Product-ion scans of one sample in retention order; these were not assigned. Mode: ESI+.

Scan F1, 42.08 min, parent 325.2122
over 15%: 109.0562 / 151.1501 / 165.1551 / 166.0251 / 184.2011 / 202.1179 / 208.2127 / 240.0511 / 266.9616 / 279.2340 / 283.0816 / 285.0858 / 322.7945 / 323.1733 / 323.2484 / 323.2913 / 323.3234

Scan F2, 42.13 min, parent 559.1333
over 15%: 556.4013 / 557.3846 / 557.4385 / 559.1313
up to 15%: 109.0957 / 201.1580 / 202.1192 / 202.1406 / 248.1061 / 295.1410 / 316.0956 / 318.0997 / 364.2894 / 372.1121 / 373.0944 / 374.1072 / 387.2089 / 407.2444 / 423.1670 / 435.2243 / 445.3335 / 512.3842 / 523.3799 / 528.3958 / 539.4688 / 541.4889 / 545.4755 / 557.1802

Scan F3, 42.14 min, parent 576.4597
over 15%: 105.0691 / 161.0944 / 220.0749 / 239.1278 / 241.0288 / 271.2052 / 277.2540 / 284.1399 / 294.0966 / 299.1513 / 397.3418 / 414.2686 / 465.0122 / 512.3121 / 523.3799 / 535.2650 / 560.4236 / 561.3339 / 561.3890 / 561.4266 / 573.4366 / 573.5287 / 574.2911 / 574.3667 / 574.4207 / 574.5125 / 574.8785 / 576.4631

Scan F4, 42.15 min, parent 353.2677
over 15%: 353.2652
up to 15%: 102.0140 / 171.0044 / 171.1163 / 212.1190 / 217.1469 / 219.1410 / 221.2241 / 226.2146 / 228.1387 / 236.2556 / 263.0808 / 265.9655 / 293.1837 / 308.1219 / 308.8064 / 331.2956 / 335.8788 / 338.3395 / 346.7744 / 349.7914 / 351.1426 / 351.1725 / 351.2172 / 351.2870 / 351.3439 / 351.7652

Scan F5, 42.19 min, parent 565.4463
over 15%: 95.0866 / 119.0907 / 137.0549 / 138.1091 / 142.9367 / 202.1224 / 213.1667 / 249.0783 / 253.1493 / 256.1606 / 269.1263 / 273.2232 / 287.1211 / 295.2268 / 301.1256 / 311.2432 / 364.1832 / 411.2797 / 449.2535 / 530.8585 / 533.2894 / 550.2888 / 562.3593 / 562.4222 / 563.1343 / 563.3678 / 563.4294 / 565.4425

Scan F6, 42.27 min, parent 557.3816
over 15%: 282.8572 / 555.4037 / 557.3866
up to 15%: 125.0969 / 166.0583 / 188.1021 / 202.1248 / 216.1834 / 219.1552 / 229.1965 / 232.1319 / 242.1503 / 263.2608 / 291.1370 / 299.1921 / 299.3572 / 308.1351 / 337.0159 / 346.2406 / 359.2437 / 428.3566 / 442.9527 / 451.2058 / 537.2668 / 539.3962 / 554.4444 / 555.3918 / 555.4747

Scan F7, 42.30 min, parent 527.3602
over 15%: 105.9755 / 115.9880 / 158.1070 / 202.1209 / 218.0726 / 218.1490 / 218.1680 / 267.3051 / 287.2003 / 308.1272 / 364.2537 / 400.2485 / 457.0052 / 457.3411 / 478.2992 / 509.3169 / 510.3226 / 510.3734 / 512.3416 / 513.3477 / 518.3133 / 524.3318 / 524.3729 / 524.4103 / 524.5292 / 525.2997 / 525.5133 / 527.3529

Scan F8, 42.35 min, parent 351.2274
over 15%: 349.1850 / 351.2296
up to 15%: 109.1019 / 139.1133 / 140.8660 / 151.1429 / 155.1414 / 189.0172 / 221.2180 / 228.1926 / 251.7747 / 264.2753 / 293.2108 / 296.1154 / 307.3194 / 319.2996 / 325.8672 / 333.3045 / 336.3598 / 337.3269 / 349.2715 / 349.3524 / 349.4126

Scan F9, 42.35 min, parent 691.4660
over 15%: 687.4874 / 689.4805 / 689.5190 / 691.4606
up to 15%: 165.0071 / 171.1994 / 184.0730 / 212.0609 / 220.1900 / 226.9447 / 230.0466 / 237.1089 / 270.1258 / 279.1977 / 313.1823 / 338.2844 / 347.1964 / 364.2705 / 375.2257 / 376.3341 / 376.3402 / 379.1288 / 391.3008 / 495.3392 / 654.8795 / 687.4477 / 687.6121 / 688.5136

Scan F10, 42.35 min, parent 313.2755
over 15%: 111.1136 / 125.0104 / 135.1166 / 137.1013 / 141.1197 / 149.1323 / 157.1217 / 163.1476 / 169.1243 / 183.1745 / 193.1649 / 209.1867 / 212.1391 / 221.8987 / 245.2276 / 253.2428 / 253.2725 / 264.2410 / 265.2485 / 266.2573 / 267.2738 / 281.2396 / 281.2650 / 298.9691 / 299.2549 / 300.0083 / 311.1552 / 311.2148

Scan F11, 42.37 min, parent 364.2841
over 15%: 364.2789
up to 15%: 107.0777 / 119.8661 / 133.0521 / 154.1346 / 165.1010 / 167.1359 / 190.1829 / 191.1961 / 225.8639 / 239.9026 / 275.2075 / 281.3505 / 282.0313 / 282.2730 / 304.2411 / 327.2279 / 337.2600 / 339.3154 / 347.2953 / 350.3331 / 355.0007 / 356.1181 / 361.2925 / 362.2451 / 362.2929 / 362.3147 / 362.3515

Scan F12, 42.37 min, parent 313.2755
over 15%: 93.0957 / 125.0989 / 137.0962 / 141.1268 / 153.1216 / 157.1161 / 175.1552 / 177.1635 / 179.1515 / 187.1431 / 195.2008 / 211.1577 / 216.0165 / 227.2047 / 239.0226 / 245.2195 / 247.2379 / 254.2884 / 256.1786 / 263.2249 / 265.2566 / 266.2563 / 272.1450 / 281.2451 / 297.2810 / 298.2843 / 299.2546 / 311.2668

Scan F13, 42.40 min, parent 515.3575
over 15%: 495.3912 / 513.3672 / 515.3564
up to 15%: 145.1026 / 164.0783 / 177.1240 / 178.0488 / 199.0929 / 202.1235 / 217.1199 / 219.0638 / 261.1416 / 271.1982 / 278.1548 / 284.1595 / 338.2544 / 340.1917 / 361.2362 / 367.3235 / 368.2921 / 398.3088 / 413.3011 / 454.1670 / 457.3635 / 461.3568 / 470.3176 / 502.3194 / 512.3832

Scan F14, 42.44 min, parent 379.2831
over 15%: 377.3167 / 379.2813
up to 15%: 67.9587 / 133.1214 / 156.0865 / 164.1321 / 170.0124 / 184.0313 / 186.1277 / 203.1341 / 209.0515 / 209.9034 / 234.1330 / 235.1534 / 239.1217 / 257.1127 / 265.9134 / 272.0442 / 277.2143 / 306.1736 / 323.1771 / 332.1935 / 334.3497 / 359.2941 / 376.3159 / 376.9328 / 377.1551 / 377.2493

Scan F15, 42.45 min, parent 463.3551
over 15%: 124.9370 / 127.0775 / 142.9124 / 147.1194 / 158.0452 / 162.0229 / 163.1503 / 165.0863 / 166.1251 / 189.0855 / 202.1180 / 216.1370 / 231.2001 / 291.1680 / 353.3366 / 362.2732 / 363.2527 / 377.2532 / 387.2911 / 389.3130 / 445.3924 / 447.3206 / 460.3115 / 460.8069 / 461.3189 / 461.3251 / 461.3425 / 463.3536

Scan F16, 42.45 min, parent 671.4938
over 15%: 101.1042 / 146.9868 / 234.1543 / 265.1260 / 273.1670 / 283.2658 / 297.2799 / 319.2356 / 335.2365 / 341.2188 / 345.2170 / 353.1311 / 364.2773 / 364.2899 / 391.2928 / 413.2696 / 421.0346 / 513.4831 / 563.4073 / 642.9608 / 667.4856 / 668.4689 / 668.4886 / 668.5962 / 669.4301 / 669.4802 / 669.5341 / 669.5873

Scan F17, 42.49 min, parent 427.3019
over 15%: 97.1117 / 149.0965 / 155.0846 / 163.1478 / 165.0955 / 177.0848 / 191.0974 / 219.1303 / 233.1970 / 235.7699 / 268.1653 / 296.1977 / 300.2668 / 314.2708 / 323.2523 / 330.1889 / 340.2220 / 367.2711 / 381.2993 / 392.0211 / 409.3485 / 414.2567 / 424.2561 / 424.3849 / 424.4527 / 425.2910 / 425.3831 / 427.3006

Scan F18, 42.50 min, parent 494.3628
over 15%: 124.1161 / 174.0995 / 176.1019 / 187.1003 / 215.1298 / 218.1618 / 242.1614 / 254.1559 / 277.2178 / 280.1727 / 295.1890 / 298.2098 / 310.2301 / 322.2093 / 329.1961 / 345.2393 / 367.2407 / 370.2151 / 380.2254 / 412.2786 / 434.2337 / 437.1723 / 474.3605 / 477.3307 / 483.3097 / 491.3139 / 492.3246 / 494.3597

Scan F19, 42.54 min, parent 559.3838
over 15%: 109.1019 / 133.0159 / 158.9990 / 163.1478 / 165.1910 / 175.0794 / 189.0855 / 191.1802 / 203.1313 / 215.1413 / 246.1213 / 331.2664 / 339.1992 / 365.2503 / 368.2433 / 378.2233 / 379.2603 / 411.2873 / 412.8170 / 431.3337 / 467.3178 / 471.3282 / 534.3408 / 540.5348 / 556.3335 / 556.4343 / 557.3746 / 557.4312

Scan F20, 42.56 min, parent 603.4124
over 15%: 123.1080 / 142.9434 / 191.8491 / 198.1127 / 225.1243 / 233.1060 / 234.0146 / 276.2917 / 292.1598 / 314.2885 / 334.2701 / 339.2618 / 358.2202 / 365.2278 / 372.2150 / 389.3408 / 393.2190 / 470.1983 / 532.9862 / 563.4031 / 583.3477 / 599.8915 / 600.4139 / 600.9135 / 601.3853 / 601.4547 / 601.8816 / 603.4044

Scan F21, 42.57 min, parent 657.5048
over 15%: 131.0328 / 224.7903 / 226.1488 / 241.0229 / 292.2278 / 304.1765 / 310.1952 / 310.2302 / 330.0084 / 345.2099 / 349.2263 / 351.1985 / 351.2488 / 353.3183 / 360.2478 / 375.2634 / 377.2812 / 422.2395 / 458.3562 / 473.3814 / 595.3043 / 620.4077 / 620.9031 / 621.4132 / 626.4281 / 641.4704 / 655.4572 / 655.5063

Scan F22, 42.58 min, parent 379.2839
over 15%: 379.2835
up to 15%: 55.9230 / 94.8753 / 106.9999 / 109.1123 / 121.0428 / 144.0772 / 156.0642 / 172.1090 / 174.1310 / 218.9849 / 239.0357 / 250.1305 / 255.9663 / 270.0572 / 272.3035 / 312.0047 / 324.0321 / 331.0313 / 339.3129 / 349.2968 / 352.3059 / 354.8447 / 367.7133 / 368.6786 / 371.2219 / 377.1144 / 377.3086

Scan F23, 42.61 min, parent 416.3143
over 15%: 123.0418 / 130.0763 / 137.0688 / 149.0893 / 150.0620 / 155.0103 / 157.0943 / 161.0921 / 204.1757 / 212.1044 / 251.2545 / 266.2055 / 301.1358 / 319.2323 / 339.3240 / 353.3182 / 372.7791 / 380.9547 / 388.9955 / 395.3272 / 395.3747 / 412.3972 / 413.2522 / 413.2924 / 413.3434 / 414.2901 / 414.3194 / 416.3165

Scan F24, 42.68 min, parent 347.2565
over 15%: 345.2453 / 347.2538
up to 15%: 115.0484 / 125.1641 / 141.0079 / 154.1106 / 174.1681 / 183.9158 / 219.2091 / 228.1090 / 236.0360 / 252.0152 / 254.1694 / 267.0339 / 309.3697 / 329.1318 / 333.1445 / 345.1588 / 345.1996

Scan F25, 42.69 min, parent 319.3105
over 15%: 123.0928 / 125.0751 / 148.1369 / 158.0681 / 176.9740 / 277.1521 / 299.2140 / 317.1721 / 317.2358 / 317.3315

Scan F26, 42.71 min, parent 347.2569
over 15%: 227.1186 / 345.2382 / 345.2816 / 347.2544
up to 15%: 163.1199 / 201.0030 / 216.0962 / 216.8363 / 222.1033 / 255.2161 / 275.1261 / 300.1635 / 328.0534 / 329.1708 / 345.1729

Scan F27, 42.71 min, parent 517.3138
over 15%: 313.1600 / 379.2800 / 514.3506 / 515.3574 / 517.3112
up to 15%: 51.9186 / 95.9825 / 102.9762 / 118.9713 / 148.9970 / 158.9916 / 179.0935 / 215.1356 / 230.1555 / 232.1354 / 261.1700 / 368.9421 / 379.3083 / 399.2827 / 407.4494 / 420.3496 / 449.3966 / 457.2924 / 461.3127 / 469.3661 / 483.3315 / 490.2852 / 515.4514

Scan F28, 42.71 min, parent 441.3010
over 15%: 87.0746 / 119.0950 / 122.1106 / 124.1161 / 159.1069 / 175.1006 / 183.1181 / 189.1785 / 190.1167 / 202.1210 / 203.2051 / 217.9181 / 218.1485 / 219.1615 / 227.1755 / 233.1454 / 235.1291 / 245.0277 / 258.1182 / 272.1985 / 296.2216 / 318.2205 / 321.2147 / 374.3355 / 414.3296 / 426.2999 / 438.2754 / 439.3108

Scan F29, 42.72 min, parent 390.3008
over 15%: 106.0608 / 172.1191 / 390.3008
up to 15%: 97.0745 / 126.0865 / 151.8454 / 152.0979 / 152.9107 / 180.0795 / 193.1235 / 202.7660 / 227.1755 / 236.1975 / 251.1694 / 259.7372 / 260.8440 / 308.2963 / 308.3382 / 309.2152 / 325.2072 / 326.2731 / 330.2359 / 331.2774 / 371.1606 / 374.2547 / 387.2953 / 388.3839

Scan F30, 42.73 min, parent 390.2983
over 15%: 390.2929
up to 15%: 106.0682 / 122.0644 / 141.0880 / 171.1318 / 176.1018 / 184.0691 / 207.1441 / 216.1342 / 235.0864 / 270.0736 / 286.0605 / 290.8052 / 308.3417 / 328.2587 / 331.1869 / 342.0877 / 344.2831 / 352.2910 / 360.1344 / 363.0573 / 370.1577 / 371.2947 / 374.2893 / 378.2428 / 387.2743 / 388.3046 / 388.3768

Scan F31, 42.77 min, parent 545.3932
over 15%: 127.0796 / 135.1107 / 137.0602 / 147.0589 / 147.0927 / 165.0911 / 169.0310 / 172.1135 / 204.0985 / 265.1645 / 273.2061 / 274.1863 / 345.2375 / 392.2053 / 400.3037 / 417.3692 / 463.8803 / 486.3998 / 502.2127 / 505.3235 / 528.3593 / 529.1862 / 542.3353 / 542.6548 / 542.8586 / 543.3663 / 543.4447 / 545.3936

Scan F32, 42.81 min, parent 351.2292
over 15%: 58.9700 / 113.0773 / 122.0533 / 147.0952 / 232.1078 / 297.6946 / 309.2078 / 349.1920 / 351.2300
up to 15%: 117.0659 / 193.9919 / 221.7564 / 258.9747 / 306.1281 / 313.1961 / 331.1973 / 331.2769 / 335.2736 / 336.2792 / 347.6556 / 348.2485 / 349.2669 / 349.3297

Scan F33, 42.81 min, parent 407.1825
over 15%: 405.3303 / 407.1782
up to 15%: 97.0979 / 107.0862 / 120.0428 / 133.1006 / 136.1274 / 137.0802 / 139.0568 / 141.9938 / 143.0834 / 174.1371 / 184.0771 / 188.1023 / 203.0348 / 225.1806 / 234.1906 / 247.1485 / 249.1908 / 252.1785 / 264.2007 / 264.2653 / 270.0471 / 309.0924 / 313.3087 / 321.1745 / 333.1870 / 405.2847

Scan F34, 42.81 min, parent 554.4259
over 15%: 79.0788 / 88.0513 / 127.1716 / 137.0610 / 166.0814 / 184.0697 / 188.1268 / 268.2940 / 270.1614 / 270.2726 / 312.0956 / 312.2568 / 334.2367 / 389.3477 / 424.2432 / 450.2225 / 451.8230 / 473.2292 / 535.2598 / 535.2719 / 536.5029 / 538.5163 / 551.2597 / 551.3391 / 552.2733 / 552.4832 / 552.6576 / 554.4299

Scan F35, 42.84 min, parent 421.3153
over 15%: 133.0479 / 145.1004 / 173.1326 / 183.2078 / 195.1181 / 205.1256 / 217.0969 / 223.1504 / 247.1424 / 250.7346 / 271.1987 / 287.1342 / 298.1685 / 300.7561 / 321.2496 / 322.2519 / 327.1858 / 351.2342 / 352.2258 / 353.2780 / 386.2509 / 388.2465 / 395.4377 / 418.3501 / 419.2762 / 419.3569 / 419.3925 / 421.3151

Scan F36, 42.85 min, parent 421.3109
over 15%: 58.0180 / 72.0104 / 127.0618 / 160.0991 / 161.0616 / 167.0336 / 175.1899 / 191.0729 / 195.1263 / 199.0343 / 219.2261 / 260.1890 / 283.0415 / 284.9012 / 285.3007 / 304.1449 / 327.8298 / 335.9002 / 345.2759 / 348.1787 / 351.2092 / 364.2134 / 387.2557 / 400.2921 / 404.3923 / 419.1352 / 419.3683 / 421.3094

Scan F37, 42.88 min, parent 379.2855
over 15%: 56.0136 / 157.1066 / 158.1001 / 172.1110 / 212.9912 / 243.8802 / 280.2117 / 313.2131 / 317.2827 / 318.2782 / 336.1407 / 358.1068 / 361.3123 / 377.3001 / 377.3727 / 379.2801
up to 15%: 171.0588 / 191.1608 / 205.1853 / 208.1324 / 239.0232 / 247.8085 / 252.2670 / 286.0938 / 363.3069 / 377.1873 / 377.2260 / 377.2568

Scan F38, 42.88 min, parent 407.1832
over 15%: 123.0527 / 176.1465 / 250.1837 / 253.1174 / 265.2781 / 271.1134 / 349.1960 / 389.2656 / 404.3122 / 405.1906 / 405.2536 / 405.2993 / 407.1791
up to 15%: 120.9661 / 123.0372 / 152.9547 / 159.1048 / 179.1040 / 184.0689 / 259.0580 / 264.2637 / 269.0547 / 271.6965 / 280.2217 / 323.1876 / 327.3007 / 391.3516 / 405.2280

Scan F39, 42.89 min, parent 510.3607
over 15%: 168.0630 / 173.0802 / 174.0888 / 175.9091 / 202.1348 / 216.1339 / 228.1376 / 229.1425 / 235.2051 / 258.1798 / 270.1092 / 276.2516 / 286.2257 / 301.2354 / 340.1042 / 340.2142 / 340.2766 / 368.2392 / 372.2444 / 374.3004 / 377.3109 / 467.3452 / 495.4362 / 496.3400 / 507.3055 / 507.3380 / 507.3694 / 508.3107

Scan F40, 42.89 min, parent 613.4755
over 15%: 146.1225 / 184.9900 / 193.1233 / 253.1014 / 263.1627 / 280.0786 / 315.1992 / 324.1964 / 325.3933 / 341.0840 / 343.2220 / 374.2619 / 375.2820 / 391.1628 / 424.2678 / 501.2956 / 557.2457 / 576.4009 / 576.8621 / 593.4078 / 598.4999 / 610.3938 / 610.4762 / 610.5128 / 611.1948 / 611.4099 / 611.5449 / 613.4764

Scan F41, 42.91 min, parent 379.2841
over 15%: 68.9804 / 72.9176 / 133.9461 / 149.1254 / 154.9853 / 162.0624 / 173.0854 / 183.1070 / 191.1305 / 193.1951 / 212.2315 / 236.1574 / 261.1423 / 266.1953 / 317.2836 / 318.2650 / 319.2780 / 325.1171 / 340.2178 / 351.3059 / 377.1810 / 377.2221 / 377.3048 / 379.2810
up to 15%: 202.1263 / 258.2073 / 270.1549 / 316.2933

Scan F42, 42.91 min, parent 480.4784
over 15%: 122.1016 / 161.1448 / 173.0985 / 188.1377 / 206.0435 / 208.0061 / 219.1553 / 252.2341 / 265.2683 / 299.2714 / 308.2993 / 390.2665 / 404.4241 / 422.2509 / 424.2677 / 428.3733 / 430.0087 / 436.1910 / 439.1212 / 452.6856 / 460.3072 / 460.3370 / 462.4700 / 465.3191 / 475.3467 / 477.2197 / 477.4342 / 480.4774

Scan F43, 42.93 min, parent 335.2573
over 15%: 333.3325 / 335.2564
up to 15%: 107.8880 / 129.9876 / 156.1384 / 195.1261 / 227.8799 / 235.1073 / 241.2847 / 279.1175 / 289.2536 / 292.1897 / 301.2731 / 316.2401 / 318.0673 / 331.3346 / 332.3379 / 332.9581 / 333.1903 / 333.2738 / 333.3268

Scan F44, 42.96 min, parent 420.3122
over 15%: 121.0974 / 177.1614 / 179.0880 / 184.0743 / 201.1635 / 203.1709 / 217.0763 / 247.2423 / 255.1523 / 262.1749 / 293.2650 / 301.2390 / 310.1387 / 351.2206 / 351.2614 / 358.3364 / 365.8470 / 376.2611 / 385.3407 / 391.2769 / 400.2046 / 403.2095 / 417.2322 / 417.2684 / 417.2963 / 418.1466 / 418.3029 / 418.3356

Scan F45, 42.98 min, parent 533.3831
over 15%: 88.9322 / 135.0760 / 149.0525 / 171.1054 / 207.1208 / 209.1144 / 218.1584 / 239.1460 / 258.1783 / 259.2018 / 322.1943 / 328.2076 / 394.0030 / 422.2399 / 431.1142 / 440.1532 / 449.9185 / 450.2517 / 457.2829 / 463.3748 / 466.1614 / 488.3883 / 506.2446 / 517.2469 / 531.3860 / 531.4365 / 531.4812 / 533.3789

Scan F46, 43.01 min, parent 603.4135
over 15%: 165.1393 / 278.1543 / 308.8643 / 371.2663 / 471.3436 / 538.4050 / 600.3946 / 601.3713 / 601.4029 / 601.4753 / 603.4099
up to 15%: 122.1078 / 159.1213 / 218.1080 / 284.2796 / 325.2022 / 325.2452 / 371.2203 / 401.1545 / 405.3671 / 424.2296 / 439.2932 / 467.3202 / 472.2852 / 510.3947 / 540.2522 / 598.9212 / 600.3301

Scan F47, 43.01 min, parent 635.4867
over 15%: 117.0892 / 124.1532 / 158.9558 / 168.0651 / 211.0911 / 251.2250 / 267.8386 / 277.0676 / 277.3490 / 321.2413 / 325.1269 / 339.2858 / 421.2492 / 442.2280 / 448.3624 / 465.3450 / 493.3477 / 505.4653 / 578.4852 / 589.3131 / 598.4025 / 598.9089 / 632.4711 / 633.4169 / 633.4374 / 633.4865 / 633.9148 / 635.4822

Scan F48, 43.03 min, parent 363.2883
over 15%: 110.0946 / 111.0502 / 158.9635 / 160.0661 / 182.9696 / 220.1158 / 226.9502 / 264.2715 / 267.1659 / 275.1550 / 277.9194 / 284.2935 / 296.7207 / 305.1683 / 315.2718 / 315.3107 / 317.2096 / 317.2485 / 320.3301 / 325.0809 / 328.1822 / 344.2933 / 346.2737 / 361.1304 / 361.2308 / 361.2678 / 361.3609 / 363.2861

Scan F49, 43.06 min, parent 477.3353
over 15%: 72.0594 / 122.1017 / 164.9152 / 183.0777 / 190.0821 / 217.1380 / 221.1648 / 250.1808 / 324.2898 / 335.1283 / 337.0932 / 338.3064 / 351.3213 / 371.3406 / 375.2400 / 401.2836 / 408.3408 / 416.2380 / 437.3468 / 438.3037 / 460.8369 / 462.4661 / 463.4701 / 474.2944 / 475.3388 / 475.3843 / 475.3997 / 477.3319

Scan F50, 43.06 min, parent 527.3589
over 15%: 137.1339 / 170.1084 / 199.0008 / 211.1353 / 215.1005 / 218.1527 / 232.1309 / 242.1260 / 257.1422 / 266.1625 / 289.2914 / 299.2443 / 325.2250 / 378.2272 / 457.3560 / 459.3356 / 480.3894 / 490.4656 / 510.4193 / 512.3262 / 521.8528 / 525.2818 / 525.3329 / 525.3792 / 525.4172 / 525.4528 / 525.8395 / 527.3574

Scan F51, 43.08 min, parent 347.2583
over 15%: 133.0757 / 175.1534 / 177.0982 / 208.0841 / 209.0202 / 224.1499 / 264.2078 / 265.2495 / 284.2610 / 297.0404 / 305.1485 / 307.2083 / 330.0628 / 333.2858 / 345.1810 / 345.2508 / 347.2576

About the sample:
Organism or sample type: Mus musculus
Acquired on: maXis
Sample: material: feces
Dataset: Autism MIA mouse model 20140808
